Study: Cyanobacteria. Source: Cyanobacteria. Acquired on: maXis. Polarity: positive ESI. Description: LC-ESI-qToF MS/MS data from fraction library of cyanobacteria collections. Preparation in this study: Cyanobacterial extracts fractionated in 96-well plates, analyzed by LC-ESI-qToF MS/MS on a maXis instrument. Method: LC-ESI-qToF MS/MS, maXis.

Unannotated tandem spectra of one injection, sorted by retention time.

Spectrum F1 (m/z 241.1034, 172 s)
#1 72.8765 9
#2 109.0686 9
#3 110.9726 9
#4 133.0891 9
#5 136.0909 12
#6 162.9717 37
#7 180.9836 14
#8 183.0074 10
#9 186.0709 10
#10 191.0891 12
#11 208.0863 11
#12 237.0237 10
#13 239.0912 12
#14 241.1032 100

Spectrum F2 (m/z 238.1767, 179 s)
#1 111.0796 62
#2 115.0498 62
#3 127.0377 58
#4 135.0457 82
#5 144.1001 58
#6 153.0502 73
#7 161.0629 69
#8 178.0573 54
#9 181.0899 62
#10 183.0326 68
#11 206.0499 56
#12 225.0127 57
#13 227.0805 58
#14 238.1772 100

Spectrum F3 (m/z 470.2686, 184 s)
#1 171.1176 5
#2 234.1776 4
#3 239.0919 6
#4 241.0710 13
#5 241.1002 7
#6 252.1944 21
#7 253.1953 7
#8 256.1345 5
#9 259.0763 20
#10 363.7151 4
#11 369.1100 4
#12 395.2665 5
#13 413.2902 18
#14 470.2727 100

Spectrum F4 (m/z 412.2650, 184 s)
#1 122.0581 5
#2 135.0761 5
#3 162.0880 5
#4 181.0467 8
#5 199.0564 6
#6 212.1975 5
#7 231.1422 5
#8 234.1823 7
#9 252.1926 6
#10 253.1932 5
#11 394.2585 9
#12 409.2261 7
#13 410.2531 24
#14 412.2668 100

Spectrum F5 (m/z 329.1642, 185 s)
#1 74.8783 8
#2 76.0871 9
#3 109.9019 7
#4 135.0796 8
#5 141.0441 8
#6 154.9712 13
#7 156.0932 8
#8 212.2085 8
#9 252.1957 100
#10 253.1584 8
#11 253.1970 23
#12 279.1176 8
#13 284.0676 7
#14 327.1557 11

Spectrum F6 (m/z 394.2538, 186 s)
#1 153.0526 5
#2 183.0649 3
#3 185.0429 5
#4 219.0983 6
#5 234.1814 7
#6 239.0858 4
#7 259.0898 4
#8 267.1539 4
#9 291.1172 4
#10 316.1382 4
#11 341.1848 4
#12 361.1619 4
#13 392.2364 6
#14 394.2561 100

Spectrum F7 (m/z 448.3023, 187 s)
#1 148.1131 35
#2 156.1426 35
#3 187.0714 37
#4 208.0950 35
#5 212.2035 100
#6 234.1747 38
#7 241.0723 77
#8 252.1930 77
#9 262.0964 39
#10 281.0891 45
#11 321.1245 35
#12 337.2477 39
#13 412.2805 51
#14 446.2229 36

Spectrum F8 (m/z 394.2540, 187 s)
#1 88.9958 7
#2 164.0386 6
#3 165.0590 6
#4 194.0363 6
#5 205.0837 7
#6 234.1825 7
#7 267.1475 6
#8 325.1498 6
#9 336.1266 6
#10 349.1215 8
#11 361.1662 10
#12 388.8498 6
#13 391.2122 10
#14 394.2557 100

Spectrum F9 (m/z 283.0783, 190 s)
#1 152.0654 9
#2 153.0452 9
#3 163.0771 8
#4 171.0518 8
#5 189.0636 8
#6 205.1308 16
#7 239.0858 34
#8 240.0496 8
#9 245.0090 8
#10 257.0677 8
#11 274.8401 8
#12 281.1040 16
#13 281.1358 100
#14 283.0769 95

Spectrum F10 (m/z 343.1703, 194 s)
#1 101.0602 7
#2 119.0594 9
#3 127.0781 8
#4 131.0891 8
#5 134.9554 8
#6 211.0280 7
#7 212.2002 13
#8 213.0859 7
#9 249.1767 8
#10 263.1191 7
#11 267.1590 21
#12 277.0556 8
#13 341.1496 13
#14 343.1734 100

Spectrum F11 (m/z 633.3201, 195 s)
#1 255.0826 26
#2 267.0854 14
#3 267.1587 15
#4 353.1573 34
#5 392.2361 17
#6 394.2608 20
#7 437.2665 16
#8 463.2722 21
#9 473.2819 24
#10 597.3041 21
#11 598.3015 29
#12 615.3103 18
#13 616.3135 25
#14 633.3248 100

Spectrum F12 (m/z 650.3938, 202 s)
#1 142.1261 10
#2 187.0969 14
#3 206.1172 10
#4 210.1673 10
#5 221.9390 10
#6 224.1656 19
#7 255.0837 71
#8 256.0877 13
#9 273.0909 13
#10 353.0097 10
#11 363.1727 12
#12 382.1836 37
#13 509.2818 16
#14 650.3986 100
